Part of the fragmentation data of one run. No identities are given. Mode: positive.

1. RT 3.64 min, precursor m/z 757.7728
strong (>30%): 226.1191 354.1791 606.3323 660.3475 661.3521
medium (5-30%): 115.0890 159.1139 198.1235 226.1534 380.7358 383.2083 453.2572 606.8273 663.4055

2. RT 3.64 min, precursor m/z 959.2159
strong (>30%): 286.1776
medium (5-30%): 183.1466 189.1193 211.1445 212.1440 282.1767 287.1774 456.7259 522.7932 726.6863 858.3967 887.4689 888.1741 955.4058

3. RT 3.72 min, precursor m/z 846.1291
strong (>30%): 169.1329 183.1494 205.1170 211.1444 228.1338 252.1093 280.1655 282.1798 426.2352 448.2318 532.7817 691.3502 729.4037 804.4368

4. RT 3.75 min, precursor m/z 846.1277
strong (>30%): 183.1493 205.1196 211.1428 228.1333 252.1114 280.1667 282.1849 365.2053 388.7197 448.2288 572.3303 691.3521 729.4048 804.4352

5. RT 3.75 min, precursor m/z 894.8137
strong (>30%): 392.1893 448.7366 530.2652 530.7671 628.3262 862.4709 876.7991
medium (5-30%): 169.1349 392.6901 449.2384 729.4062 742.8804 783.3777 876.4670

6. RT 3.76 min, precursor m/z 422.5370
strong (>30%): 98.9715 130.9998 149.0120 167.0248 195.0135 273.1828 275.1634 351.9700
medium (5-30%): 222.1384 255.8398 261.9246 313.0172 321.9615 324.9566

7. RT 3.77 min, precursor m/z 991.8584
strong (>30%): 136.0723 183.1495 197.1295 205.1174 280.1643 282.1821 298.1743 315.2008 456.7274 513.2725 572.3307 594.8044 862.4761 919.8317

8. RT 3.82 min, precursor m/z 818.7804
strong (>30%): 171.1477 199.1432 226.1161
medium (5-30%): 169.1319 197.1279 200.1470 211.1440 226.1548 227.1030 283.1288 312.2293 340.1912 715.0367 740.4298

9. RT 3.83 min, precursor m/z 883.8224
strong (>30%): 169.1336 183.1487 197.1281 199.1803 205.1176 227.1747 252.1080 280.1648 448.2287 572.3297 589.3182 729.4016 804.4362 862.4761

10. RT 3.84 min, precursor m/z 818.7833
strong (>30%): 171.1491 199.1426 226.1168
medium (5-30%): 169.1349 197.1282 198.1239 227.1047 283.1270 312.2258 452.2243 699.3340 714.7125 715.3795 752.7335

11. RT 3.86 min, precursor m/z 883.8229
strong (>30%): 169.1336 183.1477 197.1268 199.1789 205.1182 211.1422 230.1142 252.1089 280.1640 448.2293 572.3287 572.8318 729.4023 862.4783

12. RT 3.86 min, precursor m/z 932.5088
strong (>30%): 448.7343 449.2339 505.2764 505.7792 586.8083 587.3097 914.4978 914.8262
medium (5-30%): 291.2080 433.2436 572.3300 729.4011 862.4731 914.1639

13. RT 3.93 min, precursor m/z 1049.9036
strong (>30%): 448.2307 485.2365 735.4140 763.4036 839.9533 1044.5881 1045.5806 1049.8962
medium (5-30%): 228.1337 280.1657 701.3792 729.4061 735.9144 764.4106

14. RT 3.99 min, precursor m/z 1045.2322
strong (>30%): 197.1275 243.1080 280.1641 298.1773 372.1530 426.2331 485.2372 572.3314 701.3776 729.4061 783.4059 784.9445 785.4454 862.4805

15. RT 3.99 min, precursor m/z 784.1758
strong (>30%): 110.0692 183.1475 205.1177 211.1455 226.0820 243.1087 252.1086 280.1654 282.1805 298.1739 365.2030 372.1515 448.2320 519.2700

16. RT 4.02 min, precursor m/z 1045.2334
strong (>30%): 169.1338 197.1275 243.1073 280.1643 298.1758 372.1537 426.2331 485.2327 598.3233 782.9038 783.4111 784.9447 862.4708 863.4800

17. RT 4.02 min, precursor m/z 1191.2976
strong (>30%): 205.1178 298.1743 426.2361 464.2180 572.3282 706.3380 784.9430 785.4434 862.4713 1118.9417 1119.2703 1143.6583 1144.6576
medium (5-30%): 1119.6150

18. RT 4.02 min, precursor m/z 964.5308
strong (>30%): 197.1280 205.1180 211.1421 215.1380 230.1122 243.1327 280.1643 356.2180 365.2059 426.2356 572.3264 661.8586 729.3985 862.4818

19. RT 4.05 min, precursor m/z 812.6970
strong (>30%): 136.0746 169.1327 183.1479 205.1171 230.1131 252.1085 280.1649 282.1801 298.1747 356.1950 448.2306 485.2366 577.3099 729.4022

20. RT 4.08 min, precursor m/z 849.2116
strong (>30%): 110.0707 136.0728 169.1329 183.1498 211.1456 280.1651 282.1793 448.2256 577.2614 690.3409 729.4050 747.3921 747.8898 804.4311

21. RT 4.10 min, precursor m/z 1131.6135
strong (>30%): 448.2202 577.2659 690.3459 803.4329 804.4378 885.9696 1113.2676 1113.6055 1113.9340 1114.2712 1114.6056
medium (5-30%): 320.1620 803.9473 885.4619

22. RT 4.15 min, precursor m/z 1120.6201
strong (>30%): 199.1796 227.1771 280.1607 298.1773 426.2332 572.3300 598.3158 784.9409 785.4429 862.4711 863.4741 895.9826 896.4937 1108.6073

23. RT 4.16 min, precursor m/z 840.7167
strong (>30%): 136.0749 183.1488 199.1804 205.1166 211.1434 227.1710 252.1102 280.1644 298.1754 365.2071 372.1493 448.2284 598.3206 729.4093

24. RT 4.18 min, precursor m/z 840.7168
strong (>30%): 136.0743 169.1318 183.1489 197.1280 199.1810 205.1168 227.1741 230.1150 252.1062 280.1646 282.1806 448.2275 729.4016 814.4633

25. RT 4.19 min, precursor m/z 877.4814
strong (>30%): 183.1485 197.1303 205.1172 211.1423 252.1083 280.1640 291.2061 448.2299 690.3422 691.3462 803.4219 804.4318 860.4777 860.9733

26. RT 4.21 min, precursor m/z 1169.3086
strong (>30%): 291.2097 319.2037 433.2385 690.3449 691.3531 804.4306 862.4913 942.5103 1143.6514 1150.9656 1151.3008 1151.6257 1151.9597 1152.3103

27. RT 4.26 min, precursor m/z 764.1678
strong (>30%): 120.0804 129.1014 133.0588 217.1318 226.1192 226.1562 245.1287 507.2250 508.2315 555.3134 640.3743 640.8856 668.3950 753.4462

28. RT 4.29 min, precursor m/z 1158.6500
strong (>30%): 199.1793 227.1745 415.2569 426.2366 711.4014 784.9395 785.4426 862.4865 863.4795 952.5330 1143.6493 1144.6573 1145.6549 1158.6439

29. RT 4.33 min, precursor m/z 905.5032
strong (>30%): 136.0743 169.1346 183.1491 205.1169 211.1435 280.1650 291.2062 319.2017 426.2345 432.2920 572.3297 729.4026 803.4258 862.4770

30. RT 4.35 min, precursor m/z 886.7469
strong (>30%): 136.0746 183.1481 185.1282 199.1815 205.1173 252.1115 280.1684 282.1801 298.2140 365.2033 448.2296 572.3302 729.4006 862.4717

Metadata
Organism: Homo sapiens
Mass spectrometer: maXis
Clinical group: healthy
Material: breast milk
Extract: methanol-water (4:1)
Method: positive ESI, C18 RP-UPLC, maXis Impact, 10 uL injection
